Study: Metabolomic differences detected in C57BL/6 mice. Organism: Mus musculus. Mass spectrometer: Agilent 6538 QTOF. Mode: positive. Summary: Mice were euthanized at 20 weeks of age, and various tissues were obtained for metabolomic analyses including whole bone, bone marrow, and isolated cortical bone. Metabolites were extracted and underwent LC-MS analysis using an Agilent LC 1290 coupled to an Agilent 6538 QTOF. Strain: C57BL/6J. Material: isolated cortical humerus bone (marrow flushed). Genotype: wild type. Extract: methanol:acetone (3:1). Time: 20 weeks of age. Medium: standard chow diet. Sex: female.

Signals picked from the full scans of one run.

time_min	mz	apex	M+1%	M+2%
7.11	468.303	6.5e3	30	-
7.11	305.148	2.5e3	-	-
7.11	490.283	2.0e3	-	-
7.11	250.856	1.3e3	-	-
7.11	103.131	1.3e3	-	-
7.13	623.864	4.5e3	61	-
7.13	156.513	3.5e3	-	-
7.13	425.224	3.2e3	-	-
7.13	426.315	2.4e3	83	-
7.13	192.951	1.8e3	-	-
7.13	704.575	1.6e3	-	-
7.13	151.935	1.6e3	-	-
7.13	324.629	1.6e3	-	-
7.13	399.763	1.3e3	-	-
7.13	385.274	1.3e3	-	-
7.16	217.103	4.5e3	-	-
7.16	582.277	4.1e3	-	-
7.16	272.655	3.8e3	-	-
7.16	445.263	2.6e3	-	-
7.16	152.901	2.3e3	-	-
7.16	133.036	1.6e3	-	-
7.16	161.101	1.6e3	-	-
7.16	303.135	1.5e3	-	-
7.16	589.314	1.5e3	-	-
7.16	464.345	1.4e3	-	-
7.18	566.309	6.8e3	30	-
7.18	269.637	5.0e3	-	-
7.18	154.129	4.7e3	-	-
7.18	310.616	3.8e3	55	-
7.18	572.325	3.6e3	-	-
7.18	245.013	2.0e3	-	-
7.18	172.938	1.7e3	-	-
7.18	138.969	1.5e3	-	-
7.20	238.992	3.3e3	-	-
7.20	198.121	3.2e3	-	-
7.20	236.076	3.0e3	-	-
7.20	164.960	2.1e3	-	-
7.20	426.810	1.6e3	-	-
7.20	760.582	1.4e3	-	-
7.20	837.666	1.3e3	-	-
7.20	634.322	1.3e3	-	-
7.23	175.118	6.6e3	-	-
7.23	222.854	2.2e3	-	-
7.23	288.014	1.9e3	-	-
7.23	158.946	1.8e3	-	-
7.23	633.333	1.7e3	-	-
7.25	146.064	3.2e3	-	-
7.25	427.321	2.6e3	65	-
7.27	226.152	2.6e3	-	-
7.27	134.891	2.5e3	-	-
7.27	161.106	1.7e3	-	-
7.29	123.962	6.5e3	-	-
7.29	305.154	2.0e3	-	-
7.29	371.762	1.7e3	-	-
7.29	705.573	1.3e3	-	-
7.29	435.803	1.1e3	-	-
7.32	120.968	6.9e3	-	-
7.32	232.886	3.7e3	-	-
7.32	139.104	3.6e3	-	-
7.32	149.935	2.8e3	-	-
7.32	386.757	1.5e3	-	-
7.34	648.352	8.1e3	69	-
7.34	439.900	5.2e3	62	-
7.34	116.947	3.5e3	-	-
7.34	645.875	2.8e3	57	-
7.34	234.880	1.7e3	-	-
7.34	413.304	1.5e3	-	-
7.34	308.847	1.5e3	-	-
7.34	194.854	1.4e3	-	-
7.34	655.340	1.4e3	-	-
7.36	197.891	3.7e3	-	-
7.36	221.874	2.5e3	-	-
7.36	254.866	1.3e3	-	-
7.36	298.875	1.2e3	-	-
7.36	141.134	1.2e3	-	-
7.38	704.566	1.2e3	-	-
7.38	191.856	1.2e3	-	-
7.41	256.902	3.1e3	-	-
7.41	262.918	2.0e3	-	-
7.41	214.141	1.2e3	-	-
7.43	206.885	1.9e3	-	-
7.43	130.998	1.8e3	-	-
7.43	184.878	1.4e3	-	-
7.43	189.924	1.2e3	-	-
7.43	259.108	1.1e3	-	-
7.45	204.884	6.9e3	-	-
7.45	161.981	1.5e3	-	-
7.45	437.183	1.4e3	-	-
7.48	111.943	8.7e3	-	-
7.48	228.891	1.7e3	-	-
7.48	134.896	1.5e3	-	-
7.48	198.934	1.3e3	-	-
7.50	231.905	6.8e3	-	-
7.50	318.871	3.2e3	-	-
7.50	288.918	2.8e3	-	-
7.50	172.856	2.1e3	-	-
7.50	413.806	1.6e3	-	-
7.50	121.964	1.5e3	-	-
7.50	310.843	1.1e3	-	-
7.52	141.953	7.3e3	-	-
7.52	142.974	6.1e3	-	-
7.52	670.365	5.3e3	79	-
7.52	174.874	2.0e3	-	-
7.52	218.905	1.7e3	-	-
7.52	150.933	1.6e3	-	-
7.52	323.221	1.3e3	-	-
7.54	454.572	5.7e3	56	-
7.54	670.374	4.3e3	97	-
7.54	166.133	3.3e3	-	-
7.54	272.873	1.7e3	-	-
7.54	667.891	1.7e3	-	-
7.54	678.357	1.1e3	-	-
7.57	178.884	3.3e3	-	-
7.57	179.904	1.4e3	-	-
7.59	143.995	7.6e3	-	-
7.59	125.984	4.7e3	-	-
7.61	243.893	1.4e3	-	-
7.61	305.841	1.4e3	-	-
7.61	426.818	1.3e3	-	-
7.61	168.887	1.3e3	-	-
7.63	111.073	2.3e3	-	-
7.63	195.875	1.2e3	-	-
7.63	437.190	1.2e3	-	-
7.63	189.134	1.2e3	-	-
7.66	298.875	1.5e3	-	-
7.66	787.665	1.5e3	-	-
7.66	153.064	1.1e3	-	-
7.68	220.860	3.6e3	-	-
7.68	185.058	2.3e3	-	-
7.68	106.062	2.1e3	-	-
7.68	186.898	2.0e3	-	-
7.68	180.880	1.3e3	-	-
7.68	103.127	1.2e3	-	-
7.70	162.916	7.0e3	-	-
7.70	140.915	4.8e3	-	-
7.70	292.875	3.2e3	-	-
7.70	308.841	1.8e3	-	-
7.70	334.841	1.8e3	-	-
7.72	469.252	4.8e3	69	-
7.72	692.378	3.6e3	99	-
7.72	282.902	2.4e3	-	-
7.72	266.874	2.1e3	-	-
7.75	156.074	5.9e3	15	-
7.75	168.111	2.1e3	-	-
7.77	120.964	5.8e3	-	-
7.77	335.860	1.8e3	-	-
7.79	130.084	4.7e3	-	-
7.79	159.965	2.1e3	-	-
7.79	194.932	1.7e3	-	-
7.82	198.125	2.1e3	-	-
7.82	168.887	1.4e3	-	-
7.82	129.929	1.3e3	-	-
7.82	241.877	1.3e3	-	-
7.84	109.073	6.6e3	-	-
7.84	241.125	4.8e3	-	-
7.84	150.123	4.3e3	-	-
7.84	116.947	3.3e3	-	-
7.84	295.188	2.1e3	-	-
7.84	308.847	1.8e3	-	-
7.84	185.053	1.3e3	-	-
7.84	105.068	1.3e3	-	-
7.84	325.833	1.2e3	-	-
7.86	115.975	8.4e3	-	-
7.86	111.940	6.6e3	-	-
7.86	192.908	1.6e3	-	-
7.86	386.859	1.1e3	-	-
7.88	197.891	3.4e3	-	-
7.88	170.087	2.9e3	-	-
7.91	172.856	2.3e3	-	-
7.91	334.847	2.0e3	-	-
7.91	186.893	1.7e3	-	-
7.91	133.072	1.2e3	-	-
7.93	714.394	2.9e3	-	-
7.93	484.256	2.8e3	60	-
7.93	305.148	2.3e3	-	-
7.93	835.658	1.1e3	-	-
7.95	123.962	5.6e3	-	-
7.95	185.058	1.2e3	-	-
7.97	245.095	1.9e3	-	-
7.97	453.164	1.4e3	-	-
8.00	201.883	3.5e3	-	-
8.00	292.869	2.2e3	-	-
8.00	161.981	1.5e3	-	-
8.00	213.861	1.3e3	-	-
8.00	360.853	1.1e3	-	-
8.02	205.905	5.1e3	-	-
8.02	151.121	1.3e3	-	-
8.02	285.271	1.2e3	-	-
8.04	144.923	2.5e3	-	-
8.04	295.188	2.1e3	-	-
8.04	191.072	1.8e3	-	-
8.04	116.102	1.6e3	-	-
8.04	222.854	1.4e3	-	-
8.04	195.000	1.2e3	-	-
8.07	178.884	2.8e3	-	-
8.07	324.886	1.9e3	-	-
8.09	107.947	7.8e3	-	-
8.09	498.604	4.1e3	-	-
8.09	498.930	4.0e3	-	-
8.09	246.857	3.8e3	-	-
8.09	248.893	3.0e3	-	-
8.09	116.947	2.8e3	-	-
8.09	254.860	1.5e3	-	-
8.09	113.105	1.1e3	-	-
8.11	141.953	7.4e3	-	-
8.11	217.103	3.9e3	-	-
8.11	736.906	1.5e3	-	-
8.16	202.887	1.3e3	-	-
8.18	289.119	1.3e3	-	-
8.20	226.152	2.1e3	-	-
8.20	132.928	1.3e3	-	-
8.22	116.970	2.4e3	-	-
8.25	108.957	6.4e3	-	-
8.25	292.875	2.1e3	-	-
8.25	178.884	2.1e3	-	-
8.25	164.139	1.2e3	-	-
8.27	126.965	6.9e3	-	-
8.27	217.097	3.9e3	-	-
8.27	513.610	3.5e3	-	-
8.27	191.856	1.2e3	-	-
8.27	179.909	1.2e3	-	-
8.27	259.898	1.2e3	-	-
8.32	123.962	6.8e3	-	-
8.32	282.902	1.4e3	-	-
8.32	734.567	1.4e3	-	-
8.32	180.885	1.3e3	-	-
8.34	160.982	4.3e3	-	-
8.34	198.121	1.6e3	-	-
8.34	308.841	1.3e3	-	-
8.34	392.875	1.1e3	-	-
8.36	334.841	1.7e3	-	-
8.36	402.829	1.2e3	-	-
8.38	167.152	1.5e3	-	-
8.41	116.947	2.7e3	-	-
8.41	174.143	2.4e3	-	-
8.41	161.106	1.3e3	-	-
8.43	204.884	4.0e3	-	-
8.43	158.946	1.8e3	-	-
8.43	138.965	1.5e3	-	-
8.43	179.904	1.4e3	-	-
8.45	527.951	3.1e3	73	-
8.45	197.886	2.0e3	-	-
8.45	254.866	1.4e3	-	-
8.45	282.897	1.3e3	-	-
8.47	193.928	1.9e3	-	-
8.47	526.298	1.7e3	-	-
8.50	197.891	2.2e3	-	-
8.50	106.062	1.3e3	-	-
8.52	204.889	4.4e3	-	-
8.52	285.276	1.4e3	-	-
8.54	141.957	6.2e3	-	-
8.54	111.943	6.0e3	-	-
8.54	150.123	3.9e3	-	-
8.54	241.877	1.7e3	-	-
8.54	150.933	1.6e3	-	-
8.54	1259.932	1.5e3	-	-
8.56	113.105	1.2e3	-	-
8.59	108.957	6.1e3	-	-
8.59	175.915	2.6e3	-	-
8.59	104.954	1.9e3	-	-
8.59	215.119	1.9e3	-	-
8.61	542.627	5.8e3	-	-
8.61	128.956	3.3e3	-	-
8.61	116.947	2.6e3	-	-
8.61	542.959	2.3e3	-	-
8.61	285.271	1.4e3	-	-
8.61	189.134	1.3e3	-	-
8.61	340.862	1.2e3	-	-
8.63	200.852	1.1e3	-	-
8.66	297.164	1.1e3	-	-
8.68	166.128	2.7e3	-	-
8.70	141.953	5.8e3	-	-
8.70	220.875	1.9e3	-	-
8.70	161.101	1.9e3	-	-
8.70	186.893	1.4e3	-	-
8.70	282.902	1.2e3	-	-
8.72	437.190	1.1e3	-	-
8.75	198.125	2.0e3	-	-
8.77	126.965	7.2e3	-	-
8.77	217.103	5.0e3	-	-
8.77	161.977	2.2e3	-	-
8.77	132.075	1.3e3	-	-
8.79	557.299	3.2e3	76	-
8.79	158.959	1.5e3	-	-
8.79	311.162	1.4e3	-	-
8.79	248.060	1.4e3	-	-
8.81	295.147	2.3e3	-	-
8.81	331.204	1.1e3	-	-
8.84	172.861	2.2e3	-	-
8.84	214.136	1.9e3	-	-
8.88	193.923	2.0e3	-	-
8.88	234.081	1.6e3	-	-
8.88	170.087	1.2e3	-	-
8.91	116.951	1.8e3	-	-
8.91	353.263	1.2e3	-	-
8.93	217.097	4.1e3	-	-
8.93	305.154	2.1e3	-	-
8.97	571.976	4.1e3	108	-
8.97	289.119	1.3e3	-	-
9.02	220.860	2.4e3	-	-
9.02	1559.908	1.3e3	-	-
9.04	172.089	1.3e3	-	-
9.06	266.874	1.2e3	-	-
9.09	193.928	2.4e3	-	-
9.09	282.902	1.1e3	-	-
9.11	218.103	1.2e3	-	-
9.13	111.940	4.5e3	-	-
9.13	586.649	2.6e3	73	-
9.13	121.964	2.0e3	-	-
9.13	158.946	1.7e3	-	-
9.16	178.884	1.3e3	-	-
9.16	254.866	1.3e3	-	-
9.18	285.276	1.2e3	-	-
9.20	141.953	5.1e3	-	-
9.22	120.968	6.2e3	-	-
9.22	137.106	5.6e3	-	-
9.22	153.486	2.1e3	-	-
9.22	161.981	1.9e3	-	-
9.22	163.952	1.7e3	-	-
9.22	289.119	1.1e3	-	-
9.25	135.919	8.7e3	-	-
9.25	342.058	6.8e3	-	-
9.25	128.960	4.6e3	-	-
9.25	359.045	4.1e3	-	-
9.25	296.062	3.8e3	-	-
9.25	622.162	2.9e3	-	-
9.25	364.038	1.9e3	-	-
9.25	358.031	1.6e3	-	-
9.25	380.008	1.6e3	-	-
9.25	140.486	1.5e3	-	-
9.25	190.846	1.3e3	-	-
9.27	166.061	7.1e3	-	-
9.27	281.092	6.5e3	-	-
9.27	605.173	5.1e3	-	-
9.27	237.987	2.3e3	-	-
9.27	312.021	2.3e3	-	-
9.27	601.329	2.0e3	86	-
9.27	147.476	1.7e3	-	-
9.27	175.486	1.4e3	-	-
9.29	174.874	2.7e3	-	-
9.29	152.901	2.5e3	-	-
9.29	348.072	1.9e3	-	-
9.29	167.503	1.4e3	-	-
9.36	130.155	2.1e3	-	-
9.36	285.271	1.5e3	-	-
9.36	295.188	1.2e3	-	-
9.40	217.097	4.0e3	-	-
9.40	226.152	2.3e3	-	-
9.40	198.121	1.3e3	-	-
9.43	616.001	2.4e3	-	-
9.43	305.148	2.1e3	-	-
9.45	123.962	5.8e3	-	-
9.45	204.884	3.2e3	-	-
9.45	134.891	2.9e3	-	-
9.45	213.886	2.3e3	-	-
9.45	241.877	1.8e3	-	-
9.45	126.089	1.6e3	-	-
9.47	135.923	1.7e3	-	-
9.47	133.072	1.3e3	-	-
9.54	179.904	1.2e3	-	-
9.59	193.923	2.0e3	-	-
9.61	200.852	1.8e3	-	-
9.63	241.882	2.8e3	-	-
9.63	128.948	2.3e3	-	-
9.63	166.133	1.8e3	-	-
9.68	297.164	1.2e3	-	-
9.70	254.866	1.2e3	-	-
9.70	301.134	1.2e3	-	-
9.72	288.918	2.3e3	-	-
9.75	305.154	2.0e3	-	-
9.75	289.119	1.3e3	-	-
9.77	178.889	1.6e3	-	-
9.77	221.874	1.4e3	-	-
9.79	162.916	3.5e3	-	-
9.79	128.960	2.3e3	-	-
9.81	157.891	1.4e3	-	-
9.84	217.097	4.4e3	-	-
9.84	172.856	2.3e3	-	-
9.84	134.891	2.3e3	-	-
9.84	272.873	1.5e3	-	-
9.86	144.923	1.3e3	-	-
9.86	323.221	1.3e3	-	-
9.88	193.928	1.7e3	-	-
9.90	280.084	1.8e3	-	-
9.93	660.362	1.5e3	-	-
9.95	254.860	1.3e3	-	-
9.95	178.884	1.3e3	-	-
9.97	134.887	1.9e3	-	-
10.00	114.955	3.9e3	-	-
10.00	198.125	1.4e3	-	-
10.02	132.899	1.5e3	-	-
10.02	243.936	1.3e3	-	-
10.02	106.062	1.1e3	-	-
10.04	115.956	4.5e3	-	-
10.06	241.877	1.6e3	-	-
10.06	511.775	1.4e3	-	-
10.13	164.925	2.2e3	-	-
10.15	194.932	1.8e3	-	-
10.15	139.100	1.7e3	-	-
10.15	161.101	1.5e3	-	-
